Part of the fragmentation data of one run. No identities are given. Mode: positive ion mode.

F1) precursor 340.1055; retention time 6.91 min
57.0706  5 / 116.9847  17 / 131.0001  19 / 137.9846  9 / 140.0005  5 / 143.0006  5 / 153.0205  10 / 155.9955  4 / 158.9588  4 / 160.9743  8 / 170.0108  15 / 174.9898  4 / 186.9533  26 / 197.0104  12 / 199.0262  10 / 204.9641  100 / 215.0208  6 / 227.9802  5 / 243.0158  9 / 261.0265  37

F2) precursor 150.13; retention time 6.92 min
51.9407  2 / 67.9355  17 / 68.9356  1 / 68.9433  4 / 85.9458  3 / 88.0762  1 / 103.9562  1 / 118.9433  2 / 126.9721  15 / 127.9721  2 / 128.9513  2 / 128.9638  2 / 131.9509  2 / 132.1019  2 / 135.1039  1 / 140.9512  17 / 141.9514  1 / 141.9592  1 / 144.9826  4 / 146.9743  4 / 150.1276  100

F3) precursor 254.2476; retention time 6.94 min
55.0549  28 / 57.0706  52 / 63.9105  10 / 67.0548  18 / 69.0705  85 / 71.0861  32 / 72.0813  13 / 79.0547  6 / 81.0703  37 / 83.0860  100 / 85.1015  14 / 86.0605  18 / 93.0703  18 / 95.0859  34 / 97.0651  23 / 97.1015  74 / 100.0760  31 / 107.0858  22 / 109.1014  21 / 111.0807  22 / 111.1170  25 / 114.0914  27 / 121.1013  32 / 123.1170  15 / 125.0961  16 / 128.1069  12 / 135.1168  33 / 139.1118  9 / 142.1225  6 / 149.1324  18 / 163.1479  12 / 208.1080  16 / 212.2375  6 / 219.2106  18 / 237.2210  10 / 254.2477  19

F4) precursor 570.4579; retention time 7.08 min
71.0861  4 / 87.0444  5 / 89.0601  100 / 124.0872  4 / 133.0859  34 / 192.1494  10 / 498.2881  12 / 524.3047  4

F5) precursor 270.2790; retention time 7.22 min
57.0705  77 / 71.0861  96 / 158.1538  100 / 159.1575  5 / 270.2788  85

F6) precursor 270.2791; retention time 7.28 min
57.0705  75 / 71.0860  91 / 158.1536  100 / 159.1571  5 / 270.2785  76

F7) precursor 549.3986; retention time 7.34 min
181.0944  11 / 205.0945  37 / 294.1420  100 / 295.1448  7

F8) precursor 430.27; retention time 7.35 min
57.0708  4 / 71.0864  5 / 81.0708  5 / 95.0863  4 / 165.0917  10 / 169.1207  34 / 171.0060  22 / 189.0167  80 / 190.0202  9 / 301.1423  28 / 302.1461  8 / 311.2961  10 / 317.1374  100 / 318.1407  31 / 430.2657  36

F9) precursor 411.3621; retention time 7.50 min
55.0549  26 / 57.0705  36 / 67.0548  10 / 69.0704  57 / 71.0861  31 / 81.0703  81 / 83.0495  9 / 83.0860  95 / 85.1016  23 / 93.0703  16 / 95.0859  49 / 97.0651  45 / 97.1015  21 / 107.0857  23 / 109.0650  34 / 109.1013  30 / 111.1171  12 / 119.0855  10 / 121.1012  19 / 123.1169  17 / 133.1012  12 / 135.1167  26 / 137.1322  11 / 147.1167  10 / 149.0961  11 / 149.1325  16 / 157.1011  13 / 159.1167  11 / 161.0959  21 / 161.1324  9 / 163.1118  11 / 163.1478  22 / 175.1115  19 / 177.1634  14 / 275.2728  13 / 411.3615  100

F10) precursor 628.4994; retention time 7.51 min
57.0706  28 / 69.0704  4 / 71.0861  26 / 73.0654  7 / 85.1017  17 / 87.0444  8 / 89.0601  100 / 133.0859  29

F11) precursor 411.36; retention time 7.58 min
55.0549  25 / 57.0706  27 / 67.0547  8 / 69.0704  40 / 71.0861  21 / 79.0547  6 / 81.0704  64 / 83.0497  5 / 83.0859  100 / 85.1017  10 / 93.0702  9 / 95.0858  28 / 97.0651  43 / 97.1015  19 / 105.0703  5 / 107.0858  12 / 109.0650  33 / 109.1014  16 / 111.1170  7 / 119.0856  6 / 121.1011  12 / 123.1168  10 / 133.1009  5 / 135.1167  15 / 137.1321  7 / 147.1168  7 / 149.1320  10 / 157.1008  8 / 159.1167  5 / 161.0961  12 / 163.1113  5 / 163.1483  12 / 175.1116  11 / 177.1633  9 / 275.2734  6 / 411.3618  76

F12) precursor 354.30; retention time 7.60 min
55.0549  15 / 57.0706  22 / 60.0451  100 / 67.0548  18 / 69.0705  37 / 71.0860  10 / 81.0704  36 / 83.0860  39 / 93.0702  7 / 95.0859  34 / 97.1015  24 / 107.0859  11 / 109.1014  26 / 111.1169  11 / 119.0856  12 / 121.1015  11 / 123.1169  15 / 133.1012  21 / 135.1168  10 / 137.0961  13 / 137.1324  8 / 142.1590  36 / 147.1168  14 / 154.1225  15 / 161.1320  9 / 163.1481  8 / 175.1475  8 / 186.1487  14 / 241.1948  9 / 245.2257  17 / 263.2362  17 / 280.2631  29 / 308.9000  12 / 312.2892  89 / 313.2938  9 / 354.3016  26

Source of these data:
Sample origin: Euphorbiaceae
MS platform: Q-Exactive Plus
Preparation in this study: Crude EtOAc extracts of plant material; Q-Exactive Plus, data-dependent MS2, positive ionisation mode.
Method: Q-Exactive Plus, ddMS2, positive mode
Material: plant crude extract
Extract: ethyl acetate
Setting: New Caledonia
Title: New Caledonian Euphorbiaceae part1
Tags: euphorbiaceae, new-caledonia
